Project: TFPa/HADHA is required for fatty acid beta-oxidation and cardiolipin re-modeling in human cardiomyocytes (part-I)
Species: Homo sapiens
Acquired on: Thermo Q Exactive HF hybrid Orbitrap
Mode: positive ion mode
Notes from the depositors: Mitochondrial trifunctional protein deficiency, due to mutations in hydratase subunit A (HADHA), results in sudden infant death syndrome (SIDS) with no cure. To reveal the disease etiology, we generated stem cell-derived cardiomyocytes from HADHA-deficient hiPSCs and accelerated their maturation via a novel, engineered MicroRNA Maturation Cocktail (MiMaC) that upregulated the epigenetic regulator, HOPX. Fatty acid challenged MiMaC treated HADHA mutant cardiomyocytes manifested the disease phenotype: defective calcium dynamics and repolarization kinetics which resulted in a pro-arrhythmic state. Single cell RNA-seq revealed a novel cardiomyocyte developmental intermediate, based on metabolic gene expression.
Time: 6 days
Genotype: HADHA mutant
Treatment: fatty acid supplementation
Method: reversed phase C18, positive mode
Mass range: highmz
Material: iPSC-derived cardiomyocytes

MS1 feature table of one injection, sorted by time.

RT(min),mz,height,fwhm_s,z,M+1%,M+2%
11.62,1787.1324,1.1e5,2,-,-,-
11.63,1572.5061,1.1e5,3,-,-,-
11.63,1878.6956,1.5e5,3,-,-,-
11.63,1795.4884,1.1e5,3,-,-,-
11.63,1420.3402,9.8e4,4,-,-,-
11.64,1455.2907,9.5e4,3,-,-,-
11.65,1504.2997,1.1e5,2,1,127,-
11.65,1794.4902,5.6e4,2,-,-,-
11.65,1577.4630,3.2e5,4,-,-,-
11.65,1453.2930,3.2e5,8,-,-,-
11.65,1551.4393,2.7e5,4,1,57,-
11.65,1797.4768,1.6e5,3,-,-,-
11.65,1421.3509,4.0e4,2,-,-,-
11.65,1440.4312,3.6e4,1,-,-,-
11.65,1800.4848,7.3e4,1,-,-,-
11.65,1556.2518,3.6e4,1,-,-,-
11.66,1405.3406,1.2e5,3,1,106,-
11.66,1521.2922,8.0e4,2,1,105,53
11.66,1430.3613,7.1e4,1,-,-,-
11.66,1576.4585,2.5e5,4,-,-,-
11.66,1578.4657,1.5e5,4,1,53,-
11.66,1610.1948,6.6e4,2,1,86,-
11.66,1571.5000,5.7e4,2,-,-,-
11.66,1550.4399,3.0e5,4,-,-,-
11.66,1454.2919,1.9e5,2,-,-,-
11.66,1557.2494,5.3e4,1,-,-,-
11.67,1407.3555,6.6e4,2,-,-,-
11.67,1603.4835,4.5e4,2,-,-,-
11.67,1410.3038,8.5e4,2,1,86,53
11.73,1450.3321,2.0e5,4,1,113,-
11.73,1445.3764,7.0e4,4,1,110,64
11.77,1452.3448,1.2e5,5,1,46,-
11.79,1441.3473,8.8e4,4,1,40,14
11.80,1869.5116,4.0e4,3,1,136,-
11.86,1217.9480,3.8e4,3,-,-,-
11.87,1212.9925,4.8e4,3,1,86,-
11.90,1943.5307,3.7e4,2,1,126,-
11.91,1464.3486,6.3e4,3,-,-,-
11.92,1465.3532,6.7e4,3,-,-,-
11.93,1283.0714,2.1e5,2,1,101,48
11.93,1288.0258,1.6e5,2,1,89,46
11.93,1492.3812,1.0e5,2,1,120,69
11.93,1487.4261,4.1e4,2,1,117,65
11.93,1461.4078,4.1e4,2,-,-,-
11.94,1466.3629,9.8e4,2,1,94,51
11.94,1462.4128,3.9e4,2,1,46,-
11.95,1440.3468,5.3e4,2,1,84,42
11.98,1489.2245,8.1e4,2,1,109,62
11.98,1241.0244,8.7e4,2,1,93,46
11.98,1463.2091,5.5e4,2,1,110,53
11.98,1515.2400,5.1e4,2,1,119,68
11.99,1245.9759,3.9e4,2,1,102,48
12.06,1264.0285,5.5e4,2,1,122,71
12.06,1308.0665,4.9e4,2,1,113,64
12.06,1365.1490,1.4e5,2,1,106,53
12.06,1517.2547,4.7e4,2,1,101,62
12.06,1224.9302,4.2e4,8,1,93,66
12.06,1201.0856,3.7e4,2,1,57,-
12.07,1203.0834,4.1e4,3,-,-,-
12.13,1261.1761,9.4e4,2,1,96,-
12.14,1225.1075,4.2e4,5,-,-,-
12.16,1268.1402,3.4e5,2,1,98,51
12.16,1326.1024,1.2e5,2,1,109,86
12.16,1246.1622,9.8e4,1,1,92,49
12.16,1340.0156,5.6e4,11,-,-,-
12.16,1291.2086,5.2e4,2,1,70,24
12.16,1284.1168,5.0e4,2,1,97,55
12.16,1333.2693,4.3e4,2,1,106,58
12.16,1347.2861,3.7e4,2,1,101,54
12.16,1226.1119,3.4e4,4,-,-,-
12.16,1205.1434,9.5e4,3,-,-,-
12.16,1207.1462,5.0e4,2,1,46,12
12.16,1275.2138,3.9e4,2,1,81,-
12.16,1315.3644,3.4e4,1,1,67,45
12.16,1349.1328,3.4e4,14,1,64,-
12.17,1206.1447,8.1e4,3,-,-,-
12.17,1201.1051,3.7e4,2,1,96,-
12.17,1227.1207,4.0e4,4,-,-,-
12.19,1219.1549,1.1e5,4,1,86,38
12.20,1253.1371,3.9e4,5,1,76,-
12.20,1329.2377,2.6e5,2,1,104,-
12.21,1345.2303,8.6e4,2,1,125,65
12.21,1234.1704,1.3e5,3,-,-,-
12.22,1537.9155,4.3e4,1,2,118,-
12.22,1314.2240,2.5e5,2,1,111,56
12.22,1512.0797,1.3e5,2,1,85,54
12.22,1401.3276,1.2e5,2,1,108,58
12.22,1452.1215,1.2e5,2,1,99,107
12.22,1352.1766,1.1e5,2,1,106,67
12.22,1415.3413,1.1e5,2,1,116,55
12.22,1359.2714,1.0e5,2,1,84,36
12.22,1510.0775,9.0e4,2,1,91,-
12.22,1421.1790,6.9e4,2,1,99,53
12.22,1387.3137,6.5e4,2,1,111,65
12.22,1235.1749,6.3e4,3,1,37,-
12.22,1373.2898,5.8e4,2,1,102,57
12.22,1574.4344,5.0e4,2,1,134,58
12.22,1339.0130,4.8e4,10,-,-,-
12.22,1341.0159,4.0e4,10,1,58,36
12.22,1331.4911,4.0e4,1,1,115,65
12.22,1574.9262,3.8e4,2,2,178,-
12.22,1229.1385,3.7e4,2,1,106,46
12.22,1538.9197,3.3e4,1,2,95,-
12.22,1539.0919,3.3e4,1,1,53,48
12.22,1233.1684,1.5e5,3,-,-,-
12.22,1332.0643,9.7e4,2,3,179,-
12.22,1358.2619,6.6e4,2,-,-,-
12.22,1275.0912,6.6e4,12,1,116,74
12.22,1479.1398,5.2e4,2,1,112,86
12.22,1333.0666,4.9e4,2,3,190,-
12.22,1203.1166,4.7e4,2,1,89,-
12.22,1628.0016,3.8e4,2,1,85,94
12.22,1303.2452,3.7e4,3,-,-,-
12.23,1247.1833,1.8e5,2,1,96,51
12.23,1389.1785,8.6e4,16,1,117,92
12.23,1348.1332,4.7e4,13,-,-,-
12.23,1318.2651,4.3e4,2,1,40,-
12.23,1573.4352,3.4e4,1,2,104,-
12.23,1255.1472,3.3e4,2,1,73,-
12.24,1309.1772,5.1e4,2,1,101,53
12.25,1686.4517,3.7e4,2,-,-,-
12.26,1261.1993,1.2e5,3,1,88,-
12.26,1397.3002,1.7e5,2,1,115,-
12.26,1413.2967,6.2e4,2,1,114,64
12.26,1275.2143,1.3e5,2,-,-,-
12.26,1277.2255,5.2e4,2,-,-,-
12.26,1347.1307,4.5e4,11,-,-,-
12.26,1461.2174,4.0e4,11,-,-,-
12.26,1345.2929,3.5e4,2,1,82,-
12.27,1520.1842,6.6e4,2,-,-,-
12.27,1503.2645,4.3e4,14,1,139,97
12.27,1462.2257,3.1e5,2,1,106,83
12.27,1276.2173,1.3e5,2,-,-,-
12.27,1470.3943,9.7e4,2,1,57,25
12.27,1420.2434,7.3e4,2,1,116,65
12.27,1427.3296,5.8e4,2,1,70,51
12.27,1578.1432,5.4e4,2,1,109,-
12.27,1399.5185,4.9e4,2,-,-,-
12.27,1489.2477,4.7e4,2,1,112,59
12.27,1455.3732,3.8e4,2,1,114,75
12.28,1382.2879,1.5e5,2,1,108,64
12.28,1521.1854,9.9e4,2,1,114,93
12.28,1289.2304,9.6e4,2,-,-,-
12.28,1329.2347,9.5e4,2,1,98,-
12.28,1483.4077,6.6e4,2,1,125,73
12.28,1399.1116,4.8e4,2,1,98,60
12.28,1426.3247,3.9e4,2,-,-,-
12.29,1290.2333,8.4e4,2,1,49,-
12.31,1303.2471,6.8e4,2,1,89,43
12.31,1465.3618,4.1e4,2,1,121,-
12.31,1373.2548,5.1e4,2,1,114,61
12.31,1227.0644,3.3e4,2,1,90,44
12.32,1317.2626,6.2e4,2,1,89,-
12.32,1472.3234,1.1e5,2,1,118,69
12.32,1530.2911,4.6e4,2,1,119,102
12.32,1219.1532,5.0e4,2,1,86,41
12.33,1331.2776,5.0e4,2,1,93,44
12.33,1397.3017,3.7e4,2,1,112,-
12.34,1412.2213,3.5e4,10,-,-,-
12.35,1328.1148,1.2e5,2,1,97,46
12.35,1440.2404,8.7e4,2,1,94,52
12.35,1345.2973,4.5e4,2,1,86,47
12.36,1535.4398,2.8e5,1,1,121,73
12.36,1225.8372,4.6e4,2,1,65,-
12.36,1223.8375,3.7e4,3,-,-,-
12.39,1260.0900,4.4e4,2,1,84,38
12.39,1603.5037,3.5e4,2,1,136,82
12.43,1373.2121,6.9e4,2,1,101,53
12.48,1735.5314,3.7e4,2,1,127,-
12.48,1709.5152,5.9e4,2,1,121,81
12.52,1358.2708,3.6e4,2,1,96,46
12.53,1595.4983,6.3e4,2,1,125,75
12.60,1501.3469,1.8e5,2,1,118,67
12.60,1506.3006,7.1e4,2,1,124,64
